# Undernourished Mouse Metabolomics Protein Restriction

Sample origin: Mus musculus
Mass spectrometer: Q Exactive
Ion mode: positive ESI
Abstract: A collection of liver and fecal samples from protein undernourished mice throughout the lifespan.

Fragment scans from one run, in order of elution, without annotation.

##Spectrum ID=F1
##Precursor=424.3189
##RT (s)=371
95.0884 <47> | 107.0889 <47> | 119.0893 <48> | 131.0896 <40> | 145.1053 <71> | 157.1059 <57> | 159.1216 <60> | 197.1382 <53> | 211.1548 <53> | 335.2469 <99>
353.2580 <327> | 371.2688 <999> | 389.2798 <66> | 424.3178 <167>

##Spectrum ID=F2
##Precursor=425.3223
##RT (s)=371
81.0723 <130> | 93.0727 <121> | 95.0884 <130> | 105.0731 <117> | 107.0889 <130> | 119.0891 <155> | 131.0895 <94> | 133.1050 <98> | 145.1057 <109> | 157.1060 <84>
159.1220 <125> | 199.1542 <124> | 211.1541 <105> | 213.1700 <82> | 336.2495 <99> | 353.2580 <262> | 354.2614 <304> | 355.2741 <740> | 371.2684 <578> | 372.2723 <999>
373.2844 <440> | 425.3198 <120>

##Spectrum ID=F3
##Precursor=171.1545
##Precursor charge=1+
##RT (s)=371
55.0562 <171> | 72.0466 <999> | 83.0881 <271> | 89.0736 <846> | 93.0725 <41> | 100.1152 <84> | 111.0837 <40> | 171.1543 <994>

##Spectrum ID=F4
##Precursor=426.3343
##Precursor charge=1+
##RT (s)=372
81.0723 <67> | 93.0727 <63> | 95.0884 <70> | 105.0731 <103> | 107.0887 <89> | 119.0892 <94> | 131.0895 <43> | 133.1052 <68> | 145.1056 <98> | 147.1214 <60>
157.1061 <49> | 159.1216 <99> | 171.1219 <48> | 185.1381 <62> | 199.1540 <65> | 213.1701 <97> | 227.1858 <47> | 239.1860 <47> | 319.2519 <46> | 337.2626 <64>
355.2734 <999> | 373.2844 <543>

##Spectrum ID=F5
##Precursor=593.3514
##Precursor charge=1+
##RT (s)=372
124.0795 <208> | 136.0799 <40> | 138.0955 <64> | 164.0755 <50> | 180.1073 <999> | 303.1793 <539> | 343.1751 <59> | 344.1827 <86> | 468.2624 <67> | 593.3521 <45>

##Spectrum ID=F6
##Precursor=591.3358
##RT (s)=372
136.0799 <157> | 164.0756 <137> | 180.1073 <116> | 211.1296 <58> | 225.1452 <58> | 343.1752 <999> | 466.2486 <62> | 467.2541 <43> | 591.3348 <467>

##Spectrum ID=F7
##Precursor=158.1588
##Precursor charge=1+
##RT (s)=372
57.0719 <201> | 102.0945 <440> | 112.1154 <40> | 128.9548 <18> | 158.1588 <999>

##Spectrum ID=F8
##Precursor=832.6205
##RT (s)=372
81.0723 <43> | 95.0883 <53> | 119.0894 <78> | 131.0898 <44> | 133.1053 <71> | 145.1054 <76> | 157.1061 <44> | 159.1212 <82> | 199.1544 <46> | 211.1538 <40>
227.1499 <49> | 245.1611 <43> | 335.2471 <135> | 353.2576 <359> | 355.2741 <127> | 371.2688 <999> | 371.3161 <55> | 373.2849 <103> | 389.2789 <107> | 424.2644 <50>
424.3183 <811>

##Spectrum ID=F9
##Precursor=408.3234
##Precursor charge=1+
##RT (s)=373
81.0723 <124> | 91.0569 <60> | 93.0728 <72> | 95.0885 <112> | 101.0626 <64> | 105.0732 <106> | 107.0888 <128> | 109.1043 <65> | 119.0892 <88> | 121.1049 <67>
145.1055 <92> | 159.1215 <100> | 161.1376 <65> | 185.1380 <100> | 199.1537 <94> | 209.1386 <65> | 213.1706 <84> | 245.1604 <88> | 319.2523 <62> | 337.2634 <120>
355.2733 <999> | 373.2843 <448>

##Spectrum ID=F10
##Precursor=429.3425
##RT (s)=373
69.0357 <152> | 79.0565 <107> | 81.0723 <182> | 93.0726 <150> | 95.0883 <141> | 105.0731 <256> | 106.0763 <118> | 107.0887 <256> | 119.0892 <668> | 120.0926 <174>
133.0686 <195> | 146.1091 <164> | 160.1249 <134> | 200.1577 <112> | 213.1693 <134> | 355.2746 <216> | 356.2767 <436> | 357.2800 <999> | 358.2827 <989> | 374.2870 <145>
375.2907 <582> | 376.2942 <596>

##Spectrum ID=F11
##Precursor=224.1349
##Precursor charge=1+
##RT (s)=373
58.0672 <131> | 60.0829 <82> | 77.0409 <29> | 79.0566 <232> | 91.0569 <200> | 93.0728 <674> | 95.0518 <46> | 105.0479 <29> | 113.9670 <83> | 119.0529 <68>
121.0686 <255> | 155.9794 <57> | 159.9741 <40> | 165.0596 <419> | 200.9779 <30> | 224.1348 <999>

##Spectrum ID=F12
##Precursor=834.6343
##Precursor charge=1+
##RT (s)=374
81.0723 <63> | 93.0727 <56> | 95.0884 <66> | 105.0731 <66> | 107.0889 <76> | 119.0893 <82> | 133.1053 <61> | 145.1056 <85> | 147.1213 <65> | 157.1059 <51>
159.1218 <83> | 185.1383 <54> | 199.1540 <71> | 213.1701 <113> | 227.1865 <49> | 245.1613 <65> | 319.2514 <50> | 337.2628 <54> | 355.2736 <999> | 373.2846 <806>
391.2967 <73> | 426.3342 <270>

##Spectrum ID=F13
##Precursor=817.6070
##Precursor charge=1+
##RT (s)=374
79.0566 <46> | 81.0723 <76> | 93.0727 <54> | 95.0885 <80> | 105.0731 <92> | 107.0887 <92> | 119.0892 <84> | 121.1049 <49> | 131.0896 <51> | 133.1054 <82>
145.1057 <106> | 147.1213 <67> | 157.1060 <62> | 159.1218 <101> | 161.1376 <51> | 185.1381 <60> | 199.1541 <69> | 213.1703 <98> | 245.1610 <47> | 337.2628 <49>
355.2736 <999> | 373.2847 <881>

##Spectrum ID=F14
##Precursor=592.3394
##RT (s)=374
124.0796 <111> | 136.0800 <241> | 164.0757 <235> | 180.1074 <586> | 211.1285 <70> | 225.1450 <46> | 269.1379 <47> | 283.1540 <72> | 301.1649 <49> | 303.1792 <277>
343.1754 <999> | 344.1792 <667> | 467.2515 <70> | 468.2608 <106> | 592.3397 <478>

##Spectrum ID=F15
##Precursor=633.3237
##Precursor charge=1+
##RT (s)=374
50.9802 <16> | 162.0377 <24> | 164.0523 <29> | 164.8776 <21> | 329.1359 <322> | 331.1507 <95> | 341.1364 <285> | 343.1520 <112> | 459.9217 <24> | 464.1119 <25>
633.3229 <999>

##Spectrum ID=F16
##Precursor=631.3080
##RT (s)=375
62.0866 <37> | 213.9694 <46> | 257.2422 <45> | 329.1355 <278> | 341.1371 <239> | 490.6599 <44> | 506.2220 <55> | 543.6199 <43> | 614.3929 <54> | 631.3081 <999>

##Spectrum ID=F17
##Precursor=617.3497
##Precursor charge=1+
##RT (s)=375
55.0646 <49> | 99.0345 <55> | 146.0623 <102> | 148.0774 <174> | 153.0739 <61> | 202.0901 <999> | 310.3304 <81> | 313.1614 <946> | 315.1774 <494> | 325.1622 <439>
327.1786 <83> | 617.3476 <638>

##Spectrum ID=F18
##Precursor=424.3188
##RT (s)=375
95.0885 <65> | 105.0729 <60> | 107.0890 <46> | 119.0893 <45> | 145.1056 <75> | 157.1055 <46> | 159.1220 <57> | 211.1548 <42> | 335.2474 <84> | 353.2583 <336>
371.2689 <999> | 389.2795 <97> | 424.3196 <130>

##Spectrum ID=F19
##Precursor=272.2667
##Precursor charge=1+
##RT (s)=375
55.0561 <140> | 56.0515 <153> | 57.0718 <62> | 67.0563 <91> | 69.0720 <110> | 79.0565 <56> | 81.0723 <75> | 83.0880 <75> | 95.0882 <66> | 224.2446 <95>
236.2441 <69> | 254.2554 <999>

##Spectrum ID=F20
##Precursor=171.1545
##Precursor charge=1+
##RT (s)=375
55.0562 <224> | 72.0466 <891> | 83.0880 <265> | 89.0736 <907> | 100.1152 <49> | 125.0998 <37> | 140.9057 <42> | 148.9811 <47> | 171.1544 <999>

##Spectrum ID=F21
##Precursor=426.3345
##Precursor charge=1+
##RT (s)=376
81.0723 <73> | 93.0728 <48> | 95.0884 <80> | 105.0731 <85> | 107.0887 <103> | 119.0892 <93> | 131.0896 <58> | 133.1052 <72> | 145.1056 <125> | 147.1213 <84>
157.1059 <59> | 159.1217 <115> | 161.1374 <46> | 171.1221 <51> | 185.1382 <61> | 199.1540 <73> | 213.1700 <98> | 239.1867 <53> | 245.1610 <51> | 337.2627 <63>
355.2736 <999> | 373.2847 <551>

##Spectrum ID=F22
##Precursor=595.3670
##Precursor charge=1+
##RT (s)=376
124.0796 <109> | 138.0956 <59> | 180.1074 <999> | 181.1107 <40> | 303.1795 <300> | 305.1945 <54>

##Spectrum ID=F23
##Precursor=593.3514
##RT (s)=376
124.0795 <218> | 136.0797 <44> | 138.0955 <61> | 164.0757 <57> | 180.1073 <999> | 285.1684 <42> | 303.1794 <587> | 343.1754 <70> | 344.1829 <126> | 468.2628 <80>
593.3513 <93>

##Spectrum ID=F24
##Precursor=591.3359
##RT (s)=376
136.0798 <174> | 164.0756 <195> | 180.1080 <48> | 211.1292 <69> | 225.1454 <55> | 343.1752 <999> | 466.2489 <51> | 467.2548 <45> | 591.3351 <480>

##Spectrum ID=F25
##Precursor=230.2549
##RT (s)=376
57.0718 <301> | 58.0671 <772> | 62.0621 <95> | 141.0956 <44> | 212.2433 <38> | 213.1550 <76> | 230.2547 <999>

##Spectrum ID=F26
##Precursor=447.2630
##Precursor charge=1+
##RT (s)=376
57.0720 <51> | 69.0356 <109> | 79.0563 <41> | 105.0732 <102> | 119.0890 <169> | 129.0581 <41> | 133.0690 <999> | 147.0699 <48> | 276.8168 <43> | 447.2643 <429>

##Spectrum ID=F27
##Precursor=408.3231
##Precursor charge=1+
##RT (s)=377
55.0562 <61> | 81.0723 <95> | 95.0884 <105> | 105.0730 <145> | 107.0888 <126> | 119.0893 <144> | 121.1045 <60> | 131.0894 <96> | 133.1056 <93> | 145.1059 <153>
147.1213 <65> | 157.1059 <77> | 159.1215 <88> | 199.1537 <72> | 213.1697 <86> | 227.1853 <77> | 239.1870 <84> | 245.1624 <61> | 319.2518 <69> | 337.2651 <84>
355.2730 <999> | 373.2845 <543>

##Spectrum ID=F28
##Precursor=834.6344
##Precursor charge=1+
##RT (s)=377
81.0723 <75> | 93.0727 <59> | 95.0884 <70> | 105.0731 <74> | 107.0888 <84> | 119.0892 <81> | 131.0895 <52> | 133.1051 <59> | 145.1056 <84> | 147.1214 <69>
157.1060 <59> | 159.1219 <83> | 171.1217 <55> | 185.1384 <51> | 199.1543 <67> | 213.1701 <104> | 245.1612 <64> | 337.2630 <62> | 355.2735 <999> | 373.2845 <789>
391.2956 <95> | 426.3337 <314>

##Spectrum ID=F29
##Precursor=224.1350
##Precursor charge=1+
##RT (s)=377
58.0671 <148> | 60.0828 <88> | 79.0567 <224> | 91.0570 <179> | 93.0727 <742> | 95.0518 <45> | 105.0479 <47> | 113.9670 <78> | 119.0531 <83> | 121.0686 <230>
141.9631 <33> | 155.9794 <42> | 159.9742 <41> | 165.0597 <413> | 200.9784 <33> | 224.1348 <999>

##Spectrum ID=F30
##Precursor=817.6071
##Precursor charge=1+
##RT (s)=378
81.0723 <66> | 93.0728 <57> | 95.0885 <77> | 105.0732 <80> | 107.0887 <89> | 109.1042 <47> | 119.0892 <96> | 131.0896 <46> | 133.1053 <66> | 145.1054 <108>
147.1211 <56> | 157.1063 <51> | 159.1218 <93> | 185.1383 <54> | 199.1540 <62> | 209.1389 <47> | 213.1703 <88> | 239.1855 <44> | 245.1615 <44> | 337.2621 <48>
355.2735 <999> | 373.2845 <734>

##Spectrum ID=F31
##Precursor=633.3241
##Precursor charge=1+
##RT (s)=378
83.0316 <41> | 105.1299 <45> | 201.8315 <44> | 329.1365 <257> | 331.1505 <59> | 341.1363 <140> | 343.1514 <91> | 403.1695 <58> | 633.3232 <999>

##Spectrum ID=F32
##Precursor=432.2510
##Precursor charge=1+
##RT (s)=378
69.0356 <58> | 93.0728 <79> | 105.0731 <999> | 121.0685 <230> | 267.1306 <55> | 387.1944 <101>

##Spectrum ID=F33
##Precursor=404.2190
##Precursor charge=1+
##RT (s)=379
69.0357 <140> | 83.0517 <57> | 93.0728 <204> | 105.0731 <999> | 121.0685 <372> | 129.0589 <42> | 147.0694 <56> | 267.1302 <42>

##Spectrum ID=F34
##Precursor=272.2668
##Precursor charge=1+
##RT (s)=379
55.0561 <118> | 56.0514 <129> | 57.0719 <57> | 67.0564 <94> | 69.0720 <92> | 79.0567 <63> | 81.0722 <81> | 82.0677 <45> | 83.0881 <68> | 93.0728 <63>
95.0883 <67> | 224.2438 <108> | 236.2437 <71> | 254.2554 <999>

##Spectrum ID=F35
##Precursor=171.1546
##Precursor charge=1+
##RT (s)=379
55.0561 <170> | 72.0466 <973> | 83.0879 <266> | 89.0737 <789> | 100.1150 <66> | 148.9816 <46> | 171.1544 <999>

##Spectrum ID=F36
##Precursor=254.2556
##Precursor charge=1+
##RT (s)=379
55.0562 <129> | 56.0515 <141> | 67.0565 <109> | 69.0720 <97> | 79.0565 <91> | 81.0723 <100> | 83.0884 <49> | 91.0570 <67> | 95.0883 <65> | 224.2432 <66>
236.2439 <109> | 254.2555 <999>

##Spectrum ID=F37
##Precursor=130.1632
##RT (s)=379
57.0719 <84> | 74.0259 <58> | 74.0986 <100> | 78.0010 <58> | 84.0831 <22> | 87.0067 <230> | 88.1148 <508> | 113.9671 <42> | 130.1630 <999>

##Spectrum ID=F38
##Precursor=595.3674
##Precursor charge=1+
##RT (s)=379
124.0795 <112> | 138.0956 <54> | 180.1073 <999> | 303.1795 <336> | 305.1943 <56> | 345.1903 <44> | 595.3641 <40>

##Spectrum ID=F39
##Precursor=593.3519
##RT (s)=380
124.0796 <51> | 136.0796 <123> | 164.0754 <116> | 180.1073 <331> | 211.1290 <121> | 212.1375 <66> | 225.1450 <72> | 270.1450 <50> | 271.1532 <76> | 283.1521 <42>
285.1682 <324> | 303.1793 <158> | 343.1753 <448> | 344.1828 <999> | 345.1813 <40> | 468.2637 <116> | 469.2710 <66> | 593.3513 <829>

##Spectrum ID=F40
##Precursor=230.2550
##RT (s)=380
57.0719 <807> | 58.0671 <579> | 62.0619 <77> | 71.0875 <39> | 89.0578 <35> | 99.0834 <90> | 111.0843 <39> | 141.0954 <171> | 195.1435 <37> | 212.1690 <37>
212.2439 <65> | 213.1548 <246> | 230.2547 <999>

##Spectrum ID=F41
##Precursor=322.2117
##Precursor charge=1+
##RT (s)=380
135.0844 <73> | 151.0800 <309> | 173.1015 <44> | 191.1124 <999> | 305.1839 <255>

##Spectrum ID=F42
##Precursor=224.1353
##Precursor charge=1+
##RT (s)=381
58.0672 <132> | 60.0828 <80> | 79.0566 <213> | 91.0570 <169> | 93.0727 <661> | 95.0519 <38> | 97.9715 <27> | 103.0573 <29> | 105.0478 <34> | 113.9671 <104>
119.0527 <86> | 121.0685 <217> | 141.9627 <48> | 155.9796 <29> | 159.9742 <39> | 165.0596 <416> | 200.9784 <40> | 224.1349 <999>

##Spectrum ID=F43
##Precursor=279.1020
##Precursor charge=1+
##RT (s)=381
57.0717 <28> | 67.0565 <45> | 81.0722 <42> | 87.0281 <21> | 95.0885 <38> | 108.0474 <24> | 149.0280 <442> | 173.0568 <72> | 201.0528 <293> | 214.8171 <24>
219.0637 <400> | 228.8525 <25> | 279.1017 <999>

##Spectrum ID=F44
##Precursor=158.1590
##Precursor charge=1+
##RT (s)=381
55.9364 <94> | 56.0515 <106> | 57.0718 <273> | 69.0719 <79> | 70.0670 <70> | 86.0988 <113> | 95.0886 <58> | 102.0583 <79> | 102.0944 <562> | 112.1155 <294>
128.9543 <62> | 158.1587 <999>

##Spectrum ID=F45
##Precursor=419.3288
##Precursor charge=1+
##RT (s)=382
57.0719 <428> | 60.0253 <42> | 69.9708 <46> | 70.0226 <47> | 71.0877 <999> | 72.0575 <45> | 85.1038 <476> | 108.0181 <44> | 111.0599 <43> | 127.1520 <66>
139.1445 <47> | 149.0281 <875> | 237.0806 <54> | 368.3092 <55>

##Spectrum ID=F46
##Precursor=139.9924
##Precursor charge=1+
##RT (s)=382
57.9369 <261> | 58.0672 <232> | 67.9061 <43> | 83.0629 <84> | 116.9755 <999>

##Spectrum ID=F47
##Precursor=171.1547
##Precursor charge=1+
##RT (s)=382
55.0561 <228> | 72.0466 <908> | 83.0880 <283> | 89.0736 <816> | 100.1151 <48> | 171.1543 <999>

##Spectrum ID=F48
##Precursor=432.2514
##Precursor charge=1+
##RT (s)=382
69.0355 <69> | 93.0729 <119> | 105.0731 <999> | 121.0686 <264> | 267.1306 <46> | 387.1904 <60>

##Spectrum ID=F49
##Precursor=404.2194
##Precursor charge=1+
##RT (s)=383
69.0357 <162> | 83.0516 <46> | 85.0310 <48> | 93.0726 <191> | 105.0731 <999> | 121.0685 <402> | 147.0694 <65> | 387.1917 <44>

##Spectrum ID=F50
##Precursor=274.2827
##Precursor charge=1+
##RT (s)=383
55.0561 <127> | 57.0719 <102> | 60.0464 <999> | 67.0563 <168> | 69.0719 <105> | 70.0673 <73> | 81.0722 <199> | 83.0880 <72> | 95.0884 <257> | 97.1042 <91>
106.0897 <41> | 109.1044 <60> | 123.1207 <52> | 226.2601 <171> | 238.2599 <75> | 256.2711 <867> | 274.2821 <800>

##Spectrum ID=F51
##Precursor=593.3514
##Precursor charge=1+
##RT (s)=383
126.0954 <49> | 134.1006 <45> | 136.0799 <136> | 164.0757 <144> | 180.1072 <167> | 211.1286 <136> | 212.1368 <81> | 225.1454 <120> | 226.1514 <40> | 270.1446 <43>
271.1511 <96> | 283.1546 <49> | 285.1683 <429> | 303.1799 <42> | 339.7515 <45> | 343.1757 <632> | 344.1827 <999> | 345.1828 <43> | 378.1982 <45> | 468.2612 <183>
469.2720 <77> | 593.3506 <890>

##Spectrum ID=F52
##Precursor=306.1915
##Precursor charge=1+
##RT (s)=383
67.0562 <43> | 95.0883 <53> | 109.1046 <45> | 122.0764 <64> | 123.0844 <78> | 126.1077 <84> | 150.0723 <127> | 151.0799 <999> | 162.0726 <141> | 164.0882 <48>
191.1123 <138> | 270.1689 <72> | 288.1815 <90> | 306.1916 <513>

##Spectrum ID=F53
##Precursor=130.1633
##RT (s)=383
57.0719 <84> | 74.0259 <65> | 74.0987 <96> | 78.0009 <34> | 84.0832 <28> | 86.0989 <20> | 87.0067 <165> | 88.1147 <432> | 113.9671 <42> | 130.1630 <999>

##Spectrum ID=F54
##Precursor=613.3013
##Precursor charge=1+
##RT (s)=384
81.0723 <131> | 95.0883 <99> | 107.0887 <107> | 119.0891 <94> | 126.0258 <789> | 133.1052 <92> | 145.1057 <130> | 157.1064 <91> | 159.1217 <140> | 183.1226 <105>
185.1382 <93> | 199.1542 <177> | 208.0703 <180> | 209.1385 <229> | 213.1709 <109> | 227.1497 <190> | 319.2517 <181> | 337.2628 <321> | 462.2812 <999> | 480.2917 <522>
498.3029 <482> | 516.3146 <187>

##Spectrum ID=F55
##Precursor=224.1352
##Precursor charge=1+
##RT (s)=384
58.0671 <149> | 60.0829 <72> | 77.0409 <30> | 79.0567 <242> | 91.0570 <189> | 93.0727 <715> | 113.9674 <119> | 119.0528 <78> | 121.0687 <196> | 141.9631 <40>
155.9792 <50> | 159.9739 <41> | 165.0597 <348> | 224.1348 <999>

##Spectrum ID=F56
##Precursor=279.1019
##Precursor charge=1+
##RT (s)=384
57.0717 <31> | 67.0563 <47> | 81.0723 <82> | 95.0882 <52> | 124.0895 <32> | 146.8954 <23> | 149.0280 <526> | 173.0564 <82> | 201.0523 <317> | 216.8215 <24>
219.0639 <362> | 242.7558 <22> | 257.1227 <25> | 279.1016 <999>

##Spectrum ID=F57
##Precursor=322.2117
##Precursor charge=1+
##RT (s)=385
135.0845 <84> | 151.0799 <382> | 191.1124 <999> | 305.1842 <258>

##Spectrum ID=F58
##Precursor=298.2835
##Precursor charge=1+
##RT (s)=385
55.0561 <119> | 56.0515 <142> | 67.0564 <97> | 69.0721 <121> | 79.0565 <62> | 81.0723 <116> | 82.0676 <84> | 93.0727 <52> | 95.0883 <103> | 250.2606 <64>
262.2606 <48> | 280.2718 <999>

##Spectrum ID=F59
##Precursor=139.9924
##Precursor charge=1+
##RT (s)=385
57.9368 <273> | 58.0671 <214> | 83.0629 <108> | 116.9755 <999> | 122.0621 <43>

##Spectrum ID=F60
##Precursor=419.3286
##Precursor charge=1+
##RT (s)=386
57.0719 <537> | 71.0877 <999> | 73.0263 <49> | 85.1038 <488> | 102.0878 <49> | 127.1516 <89> | 135.9322 <52> | 143.9829 <56> | 149.0278 <993> | 166.8401 <55>
167.0388 <59> | 177.8142 <62>

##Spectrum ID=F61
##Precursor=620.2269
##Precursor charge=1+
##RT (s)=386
53.9749 <31> | 166.9220 <35> | 206.0910 <35> | 487.1727 <55> | 502.1964 <131> | 546.1811 <44> | 561.2112 <283> | 605.1995 <55> | 620.2266 <999>

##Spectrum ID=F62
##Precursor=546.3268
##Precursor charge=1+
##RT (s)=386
55.0560 <62> | 81.0725 <140> | 95.0882 <113> | 97.1041 <95> | 105.0733 <73> | 107.0889 <93> | 109.1044 <135> | 119.0893 <69> | 133.1053 <75> | 145.1051 <190>
147.1214 <79> | 159.1216 <189> | 171.1210 <68> | 173.1384 <63> | 183.1222 <75> | 197.1386 <61> | 251.1881 <70> | 265.2029 <60> | 390.3976 <81> | 395.3052 <418>
413.3177 <999> | 466.3670 <734>

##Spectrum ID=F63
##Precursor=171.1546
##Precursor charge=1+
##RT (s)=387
55.0561 <179> | 72.0466 <999> | 83.0880 <294> | 89.0736 <742> | 171.1544 <980>
